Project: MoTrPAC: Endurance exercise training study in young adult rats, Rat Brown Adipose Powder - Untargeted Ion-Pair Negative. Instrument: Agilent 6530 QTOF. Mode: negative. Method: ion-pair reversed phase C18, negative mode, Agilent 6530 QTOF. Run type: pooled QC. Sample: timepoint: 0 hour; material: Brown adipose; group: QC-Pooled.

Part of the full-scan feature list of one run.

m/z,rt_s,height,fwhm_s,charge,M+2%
435.011,786,2.6e3,48,-,-
332.182,786,2.4e3,6,-,-
532.024,786,2.2e3,33,-,-
385.271,787,4.1e3,6,-,-
479.017,787,3.1e3,13,-,-
656.049,787,2.5e3,23,-,-
391.004,787,2.2e3,30,-,-
431.016,787,2.1e3,10,-,-
251.096,788,7.6e3,5,-,-
605.033,788,4.4e3,37,-,-
555.025,788,4.2e3,36,-,-
497.017,788,3.4e3,10,-,-
585.032,788,3.4e3,5,-,-
519.023,789,5.5e3,45,-,-
621.037,789,4.8e3,34,-,-
571.031,789,3.9e3,43,-,-
477.015,789,3.2e3,50,-,-
439.014,789,2.6e3,11,-,-
449.012,789,2.2e3,23,-,-
591.028,790,5.3e3,48,-,-
487.018,790,5.3e3,41,1,-
639.036,790,5.1e3,49,1,-
625.034,790,4.8e3,22,-,-
527.020,790,3.8e3,50,-,-
656.054,790,3.0e3,14,-,-
622.033,790,2.5e3,21,-,-
845.048,790,2.5e3,18,-,-
865.051,790,2.3e3,13,-,-
627.032,791,5.9e3,66,-,-
579.030,791,5.7e3,44,-,-
545.026,791,4.5e3,59,-,-
378.153,791,4.4e3,4,-,-
483.016,791,4.0e3,24,1,-
827.039,791,3.1e3,11,1,-
819.041,791,2.9e3,15,-,-
375.179,791,2.8e3,4,-,-
475.014,791,2.8e3,21,-,-
421.011,791,2.5e3,37,-,-
690.047,791,2.4e3,22,-,-
431.009,791,2.3e3,10,-,-
877.050,791,2.1e3,22,-,-
445.186,791,2.1e3,4,-,-
389.003,791,2.0e3,20,-,-
682.041,791,2.0e3,20,-,-
551.029,792,6.5e3,31,-,-
595.028,792,5.8e3,58,-,-
549.021,792,5.5e3,49,-,-
547.026,792,5.4e3,36,-,-
567.024,792,4.8e3,30,-,-
671.038,792,4.7e3,55,-,-
517.017,792,4.4e3,61,-,-
635.040,792,4.2e3,35,-,-
493.022,792,3.6e3,46,-,-
469.018,792,3.3e3,9,-,-
507.021,792,3.3e3,32,-,-
439.006,792,3.2e3,21,-,-
552.022,792,2.7e3,38,-,-
401.006,792,2.6e3,29,-,-
427.016,792,2.5e3,20,-,-
437.009,792,2.5e3,7,-,-
644.032,792,2.1e3,7,-,-
537.020,793,7.0e3,41,-,-
597.031,793,6.2e3,43,-,-
533.027,793,5.3e3,31,-,-
573.028,793,4.4e3,22,-,-
483.010,793,3.8e3,30,-,-
467.013,793,3.1e3,33,-,-
704.040,793,2.4e3,18,-,-
570.023,793,2.2e3,21,-,-
576.035,793,2.2e3,11,-,-
766.057,793,2.0e3,13,-,-
535.020,794,4.9e3,52,-,-
381.001,794,2.5e3,28,-,-
594.033,794,2.4e3,18,-,-
618.035,794,2.4e3,23,-,-
698.049,794,2.0e3,13,-,-
565.031,795,5.5e3,25,-,-
471.010,795,3.1e3,46,-,-
807.037,795,3.0e3,22,-,-
612.035,795,2.8e3,34,-,-
668.032,795,2.3e3,17,-,-
505.014,796,6.6e3,38,-,-
587.025,796,6.6e3,34,1,-
581.024,796,5.6e3,57,-,-
557.028,796,5.0e3,40,1,98
501.024,796,4.9e3,36,-,-
499.018,796,4.6e3,42,-,-
713.032,796,4.5e3,15,-,-
737.040,796,4.0e3,30,-,-
497.015,796,4.0e3,25,1,-
853.047,796,3.2e3,20,-,-
437.012,796,2.4e3,10,-,-
921.053,796,2.4e3,29,-,-
593.031,797,6.1e3,51,-,-
647.039,797,5.5e3,27,-,-
563.026,797,5.4e3,55,-,-
515.019,797,5.1e3,27,1,-
673.041,797,4.9e3,44,-,-
575.028,797,4.7e3,65,1,-
543.026,797,4.4e3,54,-,-
